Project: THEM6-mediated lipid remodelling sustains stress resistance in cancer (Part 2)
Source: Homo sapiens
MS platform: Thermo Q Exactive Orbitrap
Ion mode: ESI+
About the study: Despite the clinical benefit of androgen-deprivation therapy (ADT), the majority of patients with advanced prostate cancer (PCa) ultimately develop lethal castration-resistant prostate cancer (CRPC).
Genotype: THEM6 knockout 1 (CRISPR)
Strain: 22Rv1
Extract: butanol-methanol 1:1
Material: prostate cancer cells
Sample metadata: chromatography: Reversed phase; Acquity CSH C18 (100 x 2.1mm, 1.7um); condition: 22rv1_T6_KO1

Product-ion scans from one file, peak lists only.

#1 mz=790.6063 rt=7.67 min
86.0962 (2), 93.0818 (1), 132.8998 (1), 184.0735 (100), 222.0161 (1), 270.0638 (1), 365.0898 (1), 403.7606 (1), 732.5555 (14)

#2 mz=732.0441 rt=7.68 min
86.0965 (2), 184.0735 (100)

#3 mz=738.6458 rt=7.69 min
68.8855 (1), 86.0965 (2), 104.1075 (1), 134.9854 (1), 161.1156 (1), 184.0735 (100), 185.0779 (1), 531.6962 (1), 553.2951 (1)

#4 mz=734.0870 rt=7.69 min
86.0965 (2), 184.0735 (100), 185.0770 (17), 186.0779 (3)

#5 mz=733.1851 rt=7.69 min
86.0965 (2), 184.0735 (100), 185.0770 (6)

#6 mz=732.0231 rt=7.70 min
86.0965 (1), 184.0735 (100)

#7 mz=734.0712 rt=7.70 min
86.0964 (2), 184.0734 (100), 185.0768 (16), 186.0777 (2)

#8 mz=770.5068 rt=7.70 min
86.0965 (6), 95.0665 (1), 96.9783 (1), 119.9930 (1), 121.0928 (1), 159.0283 (1), 162.9558 (11), 184.0735 (100), 374.2028 (1), 711.4301 (7)

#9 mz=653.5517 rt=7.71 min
57.0704 (7), 67.0547 (14), 71.0859 (10), 76.9565 (9), 81.0701 (16), 83.0858 (15), 85.1012 (11), 91.0545 (11), 93.0698 (9), 95.0856 (13), 109.1013 (11), 119.0859 (9), 121.1014 (10), 123.1173 (8), 280.0689 (10), 284.7279 (8), 310.2243 (9), 491.3937 (10), 646.4654 (9), 653.5522 (100)

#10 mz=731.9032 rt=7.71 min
86.0964 (2), 184.0733 (100)

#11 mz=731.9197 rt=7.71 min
86.0965 (2), 184.0735 (100)

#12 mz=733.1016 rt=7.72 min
86.0965 (2), 184.0734 (100), 185.0769 (5)

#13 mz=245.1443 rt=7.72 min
77.9899 (78), 77.9947 (78), 137.0353 (100), 211.1900 (96)

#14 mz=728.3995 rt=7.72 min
71.8870 (23), 101.1296 (27), 146.9816 (28), 184.0739 (100), 217.2294 (26), 222.0609 (27), 275.0949 (34), 305.9919 (26), 587.5053 (50)

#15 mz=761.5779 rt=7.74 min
57.0703 (1), 71.0856 (3), 81.0700 (3), 83.0856 (4), 86.0964 (1), 88.0394 (1), 95.0855 (4), 97.1011 (2), 109.1014 (3), 111.1169 (1), 123.1169 (3), 184.0735 (70), 185.0770 (26), 186.0779 (19), 237.2218 (6), 267.2686 (2), 577.5195 (100), 761.5718 (3)

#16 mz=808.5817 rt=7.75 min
85.9511 (1), 86.0966 (2), 184.0735 (100), 392.4216 (1), 535.3355 (1), 720.4739 (1)

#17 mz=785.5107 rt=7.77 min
86.0964 (4), 184.0735 (100), 185.0772 (29), 186.0782 (18), 187.0809 (2), 207.9982 (18), 209.0019 (2), 578.5233 (3)

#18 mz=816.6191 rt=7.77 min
184.0734 (100), 252.7153 (3), 357.3637 (3), 758.5623 (5)

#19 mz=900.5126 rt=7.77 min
86.0963 (24), 146.9821 (59), 209.0356 (16), 465.5687 (20), 550.8801 (16), 597.4846 (63), 606.1153 (18), 621.2723 (15), 721.4725 (20), 780.5445 (100), 831.0233 (21), 872.6309 (17)

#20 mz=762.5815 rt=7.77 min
57.0703 (3), 67.0546 (2), 69.0701 (2), 71.0857 (3), 81.0700 (4), 83.0857 (3), 85.1012 (2), 88.0395 (1), 95.0856 (4), 97.1013 (4), 109.1013 (4), 111.1169 (2), 121.1012 (2), 123.1168 (3), 135.1169 (2), 137.1331 (1), 149.1326 (1), 184.0734 (9), 185.0772 (4), 186.0782 (4), 219.2106 (1), 237.2215 (5), 267.2679 (3), 311.2571 (2), 324.2534 (3), 341.3050 (2), 577.5197 (100), 578.5216 (3)

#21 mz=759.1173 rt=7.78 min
86.0965 (2), 184.0734 (100), 185.0769 (5)

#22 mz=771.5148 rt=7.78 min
59.0223 (3), 128.0298 (4), 162.9557 (4), 164.0012 (3), 184.0734 (79), 195.0030 (100), 417.2109 (4), 577.5157 (13), 603.6412 (4), 632.6190 (3), 636.4504 (4), 771.5123 (13)

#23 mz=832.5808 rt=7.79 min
184.0734 (100), 193.0103 (8), 208.1815 (9), 363.7693 (9), 402.8963 (11), 745.4705 (56)

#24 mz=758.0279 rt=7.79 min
86.0965 (2), 184.0735 (100)

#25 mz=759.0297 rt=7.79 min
86.0965 (2), 184.0734 (100), 185.0769 (4)

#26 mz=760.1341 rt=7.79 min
86.0964 (2), 184.0734 (100), 185.0769 (16), 186.0777 (2)

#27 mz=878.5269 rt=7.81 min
86.9272 (14), 146.9822 (77), 359.1703 (14), 597.4851 (83), 721.4777 (30), 780.5493 (100), 858.2830 (16)

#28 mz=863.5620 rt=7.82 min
76.1093 (6), 95.0857 (9), 96.8985 (6), 184.0739 (41), 201.2349 (7), 392.8502 (6), 553.7438 (8), 603.5353 (100), 734.6873 (6)

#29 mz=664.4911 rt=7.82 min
91.3747 (28), 105.6992 (4), 127.4505 (4), 149.5293 (4), 523.4732 (100)

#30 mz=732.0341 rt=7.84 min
86.0965 (2), 184.0735 (100)

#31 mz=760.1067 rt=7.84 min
86.0965 (2), 184.0735 (100), 185.0770 (17), 186.0779 (2)

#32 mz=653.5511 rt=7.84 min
57.0703 (61), 187.8570 (53), 220.0623 (53), 237.1036 (60), 331.3399 (71), 435.0009 (65), 553.6779 (66), 592.5714 (60), 653.5562 (100)

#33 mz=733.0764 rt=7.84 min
86.0965 (2), 184.0734 (100), 185.0769 (5)

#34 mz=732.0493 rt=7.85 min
86.0964 (2), 184.0732 (100)

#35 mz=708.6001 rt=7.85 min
184.0735 (100), 185.0771 (43), 186.0779 (29), 187.0819 (2), 221.7536 (1), 226.7725 (1), 547.0347 (2)

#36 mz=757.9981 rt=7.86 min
86.0965 (2), 184.0734 (100)

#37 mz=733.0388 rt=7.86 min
86.0965 (2), 184.0734 (100), 185.0769 (4)

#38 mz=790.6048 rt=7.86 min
67.0544 (2), 69.0703 (1), 81.0699 (2), 83.0856 (3), 86.0965 (1), 93.0696 (1), 95.0855 (2), 97.1016 (1), 107.0855 (1), 109.1012 (1), 119.0854 (1), 121.1015 (2), 135.1172 (1), 184.0734 (100), 265.2527 (2), 339.2888 (1), 547.8807 (1), 603.5346 (1), 604.5358 (3), 605.5407 (20), 649.5194 (39), 650.5222 (1), 732.5566 (7)

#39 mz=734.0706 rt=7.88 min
86.0965 (2), 184.0735 (100), 185.0770 (17), 186.0781 (2)

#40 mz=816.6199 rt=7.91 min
84.0833 (3), 104.9748 (4), 137.0882 (4), 184.0735 (100), 753.8587 (4), 758.5671 (7)

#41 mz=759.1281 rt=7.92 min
86.0965 (2), 184.0734 (100), 185.0769 (5)

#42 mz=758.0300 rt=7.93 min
86.0964 (2), 184.0734 (100)

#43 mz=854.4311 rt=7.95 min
72.4422 (5), 91.8261 (6), 224.4038 (7), 334.2784 (7), 387.6721 (6), 734.4708 (100)

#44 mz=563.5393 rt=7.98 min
57.0703 (82), 69.0699 (49), 71.0858 (88), 83.0856 (88), 91.9776 (39), 95.0860 (49), 97.1013 (100), 159.8412 (43), 180.7857 (46), 255.1296 (46), 291.6974 (47)

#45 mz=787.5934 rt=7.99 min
86.0963 (2), 184.0736 (100), 185.0770 (35), 186.0779 (18), 187.0801 (2), 603.5375 (16), 787.5856 (4)

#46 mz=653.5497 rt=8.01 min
51.9335 (11), 52.9694 (9), 57.0703 (17), 67.9928 (11), 69.9102 (10), 83.0853 (15), 421.2567 (13), 593.7203 (13), 653.5511 (100)

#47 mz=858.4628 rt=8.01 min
204.1726 (4), 288.8791 (4), 315.1592 (3), 322.0279 (3), 353.7715 (4), 416.4236 (5), 760.4865 (100)

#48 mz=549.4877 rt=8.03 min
57.0700 (13), 76.8828 (11), 83.0856 (12), 87.9422 (12), 95.0858 (16), 104.0330 (12), 121.1012 (14), 328.1068 (12), 458.8302 (13), 549.4849 (100)

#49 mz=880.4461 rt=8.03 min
77.0613 (5), 100.9123 (5), 158.1761 (5), 211.9157 (5), 333.4014 (6), 541.7017 (7), 585.7171 (6), 591.8740 (7), 731.5898 (7), 760.4869 (100)

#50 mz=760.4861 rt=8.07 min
86.0963 (2), 184.0734 (100), 185.0770 (22), 186.0780 (8)

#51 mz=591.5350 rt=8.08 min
57.0701 (22), 81.0700 (22), 97.1011 (29), 123.1050 (12), 123.1162 (20), 135.1170 (21), 187.0876 (12), 221.2776 (12), 463.8800 (17), 555.3428 (17), 591.5302 (100)
